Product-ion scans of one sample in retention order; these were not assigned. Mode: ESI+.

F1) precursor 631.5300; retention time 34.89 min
631.528  100; 616.503  1; 615.503  1; 558.478  1; 545.467  4; 544.464  4; 519.402  17; 518.400  21; 517.396  4; 489.405  1; 488.401  1; 477.405  3; 476.402  7; 475.398  3; 463.340  1; 462.335  1; 433.342  5; 432.339  10; 431.335  4; 364.277  1; 363.272  1

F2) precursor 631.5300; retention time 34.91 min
545.503  10; 544.479  12; 519.379  66; 518.448  100; 517.533  24; 488.444  6; 476.414  7; 433.359  7; 432.385  16; 431.405  7

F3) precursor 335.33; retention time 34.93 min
317.332  100; 291.307  7; 277.322  7; 261.123  6; 247.213  5; 233.158  10; 207.140  5; 195.239  5; 193.227  5; 191.152  36; 177.213  13; 167.102  29; 165.118  7; 149.188  10; 139.146  4; 137.160  7; 125.141  14; 123.126  19; 121.115  4; 111.114  9; 109.129  16; 107.146  4

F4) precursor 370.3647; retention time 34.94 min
352.357  100; 340.356  8; 325.329  12; 324.325  31; 323.331  4; 314.187  7; 183.174  4; 123.116  6; 111.116  6; 109.101  12; 97.101  9; 95.085  13

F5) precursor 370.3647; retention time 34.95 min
353.303  7; 352.359  100; 335.334  11; 334.341  7; 314.288  5

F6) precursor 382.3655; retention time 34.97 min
365.276  9; 364.323  93; 354.388  100; 340.348  8; 337.389  6; 312.249  4; 284.352  5; 270.336  5

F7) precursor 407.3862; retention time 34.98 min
389.376  18; 365.376  33; 349.346  31; 191.179  11; 177.163  10; 165.163  21; 163.148  11; 151.148  31; 149.132  12; 137.132  42; 137.096  6; 135.117  11; 127.111  9; 125.132  11; 123.116  100; 121.101  15; 111.116  32; 111.080  7; 109.101  76; 99.080  14; 97.101  24; 95.085  45

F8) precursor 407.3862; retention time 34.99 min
390.329  5; 389.340  100; 371.373  12; 351.388  5; 349.355  19; 347.405  5; 295.137  12; 179.189  4; 165.190  8; 151.115  10; 137.140  7; 123.110  19; 109.111  9

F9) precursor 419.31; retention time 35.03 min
402.297  5; 401.351  56; 373.334  5; 363.163  100; 362.272  33; 361.276  8; 307.325  7; 293.121  69; 289.066  10; 279.201  18; 275.153  47; 261.128  11; 167.091  8; 148.951  11; 141.180  7; 127.076  52; 113.087  9

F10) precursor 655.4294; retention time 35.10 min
638.401  46; 637.519  69; 620.616  12; 619.815  9; 599.413  34; 597.663  27; 597.037  9; 581.474  11; 579.531  10; 553.648  8; 543.513  100; 542.599  10; 535.890  16; 533.612  11; 529.473  14; 481.431  8; 427.457  8; 409.385  9; 371.311  8; 356.295  11; 313.160  8; 297.211  10

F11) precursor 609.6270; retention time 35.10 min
591.365  19; 590.652  18; 553.308  46; 535.295  38; 497.243  55; 495.263  25; 479.232  100; 439.202  94; 423.174  28; 383.139  22; 375.185  18; 355.071  30; 352.394  44; 312.327  69; 296.331  53; 283.262  40; 227.200  28; 202.948  13; 185.079  17; 184.073  16; 172.984  12; 145.036  14

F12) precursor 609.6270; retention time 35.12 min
609.619  12; 592.409  6; 591.428  7; 553.358  12; 355.165  10; 312.320  100

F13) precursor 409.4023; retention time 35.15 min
391.393  16; 364.356  13; 353.247  17; 193.195  13; 191.179  19; 179.179  14; 177.164  13; 165.164  32; 163.148  15; 151.148  57; 149.132  16; 141.127  10; 137.132  50; 135.116  10; 127.112  13; 125.132  30; 123.117  97; 121.101  14; 111.116  60; 109.101  100; 97.101  56; 95.085  51

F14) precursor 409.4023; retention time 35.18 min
391.433  100; 365.390  5; 353.331  11; 349.245  7; 307.279  4; 267.334  6; 249.259  5; 207.254  6; 193.168  11; 191.222  4; 179.180  6; 151.128  16; 137.155  8; 125.137  9; 109.084  11; 97.090  5

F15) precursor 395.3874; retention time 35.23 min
395.391  13; 377.378  15; 309.313  11; 253.253  8; 193.195  9; 191.179  30; 177.164  14; 165.163  26; 163.148  16; 151.148  49; 149.132  35; 137.132  41; 135.117  20; 127.111  16; 125.132  16; 123.116  86; 121.101  15; 111.116  54; 109.101  100; 107.085  10; 97.101  52; 95.085  50

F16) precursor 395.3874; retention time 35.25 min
378.422  5; 377.370  100; 359.392  29; 351.383  10; 335.336  8; 293.258  5; 267.222  4; 251.301  4; 249.210  5; 233.272  8; 193.194  6; 191.167  11; 179.166  4; 151.132  11; 149.105  4; 137.163  7; 123.107  10; 111.098  6; 109.110  10; 95.076  6

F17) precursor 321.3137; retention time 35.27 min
321.314  100; 303.304  18; 265.062  2; 191.179  1; 177.164  2; 163.148  3; 151.148  2; 149.132  4; 139.112  1; 137.132  3; 135.117  5; 125.132  2; 125.096  1; 123.117  5; 121.101  4; 111.117  6; 111.080  2; 109.101  8; 107.085  1; 97.101  10; 97.064  1; 95.085  8

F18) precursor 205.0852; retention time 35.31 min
205.086  95; 192.961  38; 149.132  82; 135.117  100; 127.157  32; 121.101  75; 112.906  31

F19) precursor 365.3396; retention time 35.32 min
365.339  84; 347.331  38; 319.336  21; 197.154  23; 179.179  22; 179.143  28; 165.164  36; 165.127  27; 155.107  45; 151.148  70; 151.111  30; 141.091  29; 137.132  80; 137.096  38; 127.075  34; 123.117  96; 123.080  39; 113.059  100; 111.117  28; 109.101  92; 97.101  31; 95.085  54

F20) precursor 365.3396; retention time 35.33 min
347.311  100; 329.330  11; 319.360  30; 309.302  16; 295.278  17; 291.291  12; 281.238  26; 267.200  21; 253.220  17; 239.225  20; 225.184  21; 221.224  8; 211.140  15; 197.162  15; 193.160  8; 183.141  11; 179.180  10; 169.133  10; 165.127  9; 151.160  11; 137.160  9; 123.088  9

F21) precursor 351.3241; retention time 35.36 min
351.322  83; 333.314  57; 315.304  20; 249.221  21; 221.190  22; 207.174  28; 193.158  18; 183.138  53; 179.179  34; 179.143  27; 165.164  35; 165.127  28; 151.148  51; 151.111  18; 137.132  97; 137.096  25; 123.117  90; 113.059  24; 111.117  37; 109.101  100; 97.101  42; 95.085  65

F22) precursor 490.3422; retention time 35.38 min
434.252  36; 433.251  6; 378.298  7; 378.190  100; 377.187  41; 322.128  15; 321.125  12

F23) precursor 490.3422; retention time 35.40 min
473.339  31; 472.438  19; 455.338  5; 434.283  100; 433.376  21; 378.243  14; 377.268  4

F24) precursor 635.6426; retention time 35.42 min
618.512  5; 617.588  6; 580.341  4; 579.342  30; 523.184  5; 338.321  100; 298.269  13

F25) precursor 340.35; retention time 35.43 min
323.369  100; 322.371  17; 305.334  47

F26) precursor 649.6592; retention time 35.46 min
631.507  6; 589.514  5; 338.325  33; 312.297  100

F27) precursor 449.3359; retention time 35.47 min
432.255  8; 431.383  100; 413.505  10; 393.443  5; 391.369  7; 389.314  7; 179.194  4; 165.212  4; 151.167  5; 123.138  12; 109.052  4

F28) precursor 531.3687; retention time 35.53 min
514.364  5; 513.505  100; 512.881  7; 499.472  4; 496.344  7; 489.348  6; 486.414  10; 475.831  5; 475.197  82; 473.522  11; 457.458  11; 419.341  6

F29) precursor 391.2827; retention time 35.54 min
373.346  12; 279.156  87; 261.137  14; 167.046  19; 149.059  100; 113.107  28; 71.099  13

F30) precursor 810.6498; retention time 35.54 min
625.516  18; 603.532  21; 473.313  4; 417.254  5; 339.289  6; 227.201  9; 207.998  100; 184.073  79; 133.087  4; 120.965  15; 95.085  7

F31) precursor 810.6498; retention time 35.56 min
625.603  13; 473.314  100; 417.267  13; 338.368  6

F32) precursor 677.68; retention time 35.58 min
661.550  11; 660.454  8; 659.510  11; 621.502  10; 619.654  4; 565.506  6; 340.371  50; 339.378  100; 338.380  52; 322.350  6

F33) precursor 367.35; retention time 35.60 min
349.337  100; 331.377  31; 311.359  7; 309.339  12; 297.318  4; 291.286  6; 269.238  4; 205.199  5; 191.203  10; 181.207  4; 177.225  5; 165.159  5; 151.167  5; 149.146  7; 139.143  5; 137.158  12; 125.095  6; 123.131  13; 109.111  8; 95.117  7

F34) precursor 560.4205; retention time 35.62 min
547.811  15; 417.255  100; 388.206  18; 361.191  71; 321.253  15; 212.760  19; 194.902  20; 178.084  19; 165.922  21; 133.900  16

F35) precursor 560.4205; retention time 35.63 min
551.762  7; 543.415  38; 542.526  92; 541.518  23; 525.362  10; 524.216  5; 515.470  8; 514.455  9; 513.790  6; 504.381  35; 503.385  20; 502.454  15; 501.546  10; 497.480  7; 476.398  14; 473.293  100; 472.549  11; 447.502  7; 444.426  6; 430.295  6; 387.286  7; 222.140  5

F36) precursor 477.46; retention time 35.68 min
460.425  8; 459.416  100; 441.421  8; 421.293  13; 420.315  5; 300.295  7; 193.158  8; 165.032  5; 151.115  17; 137.087  5; 123.158  6; 109.143  8

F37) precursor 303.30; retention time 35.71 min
285.339  19; 261.274  21; 247.265  44; 233.275  30; 207.231  17; 205.227  50; 191.210  50; 177.192  63; 165.169  13; 163.146  72; 151.167  16; 149.153  100; 137.094  17; 135.126  98; 125.142  7; 123.093  34; 109.096  29; 97.088  16; 95.121  31; 81.088  27

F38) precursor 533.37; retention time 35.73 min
516.291  9; 515.445  100; 497.475  11; 477.364  9; 475.494  23; 474.420  12; 473.472  35; 459.462  5; 421.466  7

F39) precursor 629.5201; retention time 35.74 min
629.522  100; 614.498  2; 543.460  9; 517.396  45; 487.398  3; 475.399  7; 461.334  3; 431.336  24; 363.273  2

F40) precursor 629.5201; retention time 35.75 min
543.495  15; 517.391  100; 487.426  7; 461.361  5; 431.310  20

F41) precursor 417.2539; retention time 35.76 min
417.255  11; 361.192  100; 305.129  24

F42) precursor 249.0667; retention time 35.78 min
231.219  100; 221.192  7; 205.244  6; 193.108  25; 191.109  10; 187.108  6; 175.169  11; 173.114  6; 165.206  27; 163.093  7; 149.184  17; 135.143  8; 132.113  4; 123.138  22; 113.133  5; 109.088  25

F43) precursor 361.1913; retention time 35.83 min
361.192  100; 306.133  62; 305.129  93; 250.070  13; 249.067  28

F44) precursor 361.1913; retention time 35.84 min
306.142  100; 305.145  75

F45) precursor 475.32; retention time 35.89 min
457.384  5; 419.300  100; 418.370  35; 363.219  10; 362.230  5

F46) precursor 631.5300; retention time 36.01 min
631.528  100; 616.506  1; 545.467  2; 544.463  1; 519.403  13; 518.400  9; 517.394  1; 477.403  2; 476.402  1; 462.338  1; 433.343  2; 432.340  3; 431.336  1

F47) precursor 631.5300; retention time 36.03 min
613.527  6; 545.490  12; 544.556  8; 519.434  100; 518.460  79; 517.460  13; 489.420  5; 476.436  5; 433.350  10; 432.363  15; 431.367  4

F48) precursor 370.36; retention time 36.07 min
353.356  9; 352.358  100; 335.327  15; 334.354  8; 325.363  7; 324.345  5; 323.400  5; 296.331  7

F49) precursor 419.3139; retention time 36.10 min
401.358  8; 363.183  21; 362.274  5; 293.183  21; 289.097  11; 279.163  6; 275.070  100; 261.058  12; 149.085  5; 141.130  13; 127.126  82; 113.089  9; 85.102  28

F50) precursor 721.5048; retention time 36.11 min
704.595  40; 703.516  100; 701.215  12; 689.588  10; 686.665  16; 685.596  21; 676.707  14; 665.773  13; 663.649  65; 662.806  15; 661.664  68; 658.694  14; 647.497  13; 633.656  16; 623.656  17; 620.460  10; 601.734  12; 589.675  12; 557.517  11; 536.719  13; 364.416  16; 184.121  12

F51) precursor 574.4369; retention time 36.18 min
565.462  27; 557.407  53; 556.545  100; 555.852  36; 539.470  16; 538.631  15; 529.606  17; 519.125  12; 518.314  20; 517.526  11; 516.483  19; 515.430  14; 473.500  26; 472.432  9; 461.816  11; 455.452  11; 420.497  9; 398.967  10; 256.255  41; 255.254  83; 228.289  27; 227.208  89

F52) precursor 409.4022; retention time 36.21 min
409.402  32; 391.394  12; 205.195  9; 191.179  17; 179.179  13; 177.163  11; 165.163  34; 163.147  14; 151.148  57; 149.132  15; 141.127  9; 137.132  58; 135.117  11; 127.111  12; 125.132  28; 123.116  100; 121.101  12; 111.116  66; 109.101  96; 99.080  10; 97.101  55; 95.085  51

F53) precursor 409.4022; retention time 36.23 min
391.427  100; 373.422  17; 249.266  4; 233.297  4; 207.138  7; 193.172  11; 191.217  5; 179.147  6; 165.157  10; 151.127  17; 139.103  5; 137.110  7; 125.117  9; 123.083  13; 111.109  8; 109.108  13; 97.124  5; 95.122  6

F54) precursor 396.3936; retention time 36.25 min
379.367  16; 378.414  100; 360.366  16; 340.382  4; 327.257  18; 323.337  14; 298.346  11; 267.304  6; 166.149  4; 123.133  6

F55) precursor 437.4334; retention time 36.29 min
419.372  100; 401.370  51; 393.365  17; 392.327  15; 391.406  17; 277.249  13; 275.233  16; 233.201  17; 207.181  15; 193.178  53; 191.186  23; 179.138  27; 165.143  37; 153.126  18; 151.108  74; 139.133  23; 137.079  37; 125.090  39; 123.104  47; 111.093  33; 109.069  54; 95.087  25

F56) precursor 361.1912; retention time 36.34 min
361.192  100; 305.129  84; 249.067  22

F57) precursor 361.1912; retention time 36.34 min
305.135  100

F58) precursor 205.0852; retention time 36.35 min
205.088  79; 201.216  28; 189.960  28; 163.112  40; 149.131  59; 135.117  100; 128.037  28; 121.100  94; 109.101  49; 107.085  49; 106.859  32

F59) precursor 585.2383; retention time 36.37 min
568.110  100; 566.787  6; 529.452  7; 340.115  11; 211.191  16

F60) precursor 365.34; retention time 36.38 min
365.339  62; 347.330  34; 197.153  22; 179.179  23; 179.143  29; 169.122  23; 165.163  31; 165.127  22; 155.106  41; 151.148  65; 151.111  30; 141.091  24; 137.132  69; 137.096  40; 127.075  28; 123.116  81; 123.080  33; 113.059  100; 111.116  24; 109.101  88; 97.101  33; 95.085  53

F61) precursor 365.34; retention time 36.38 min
347.350  100; 329.380  9; 319.362  30; 309.278  16; 295.298  20; 281.238  28; 267.217  22; 253.219  19; 239.247  20; 225.183  23; 221.221  9; 211.174  18; 207.214  9; 197.190  17; 193.165  10; 183.154  11; 179.163  10; 169.142  12; 165.183  8; 151.136  11; 137.121  11; 123.142  9

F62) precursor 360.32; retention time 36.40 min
360.323  100; 305.129  14; 249.066  2

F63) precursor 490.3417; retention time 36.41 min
434.252  33; 378.190  100; 377.187  44; 322.127  15; 321.123  12

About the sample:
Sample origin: Homo sapiens
MS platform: LTQ Orbitrap Velos
Treatment: mock infection
Material: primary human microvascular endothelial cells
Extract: MPLEx chloroform phase (lipids)
Time: 24 h
Method: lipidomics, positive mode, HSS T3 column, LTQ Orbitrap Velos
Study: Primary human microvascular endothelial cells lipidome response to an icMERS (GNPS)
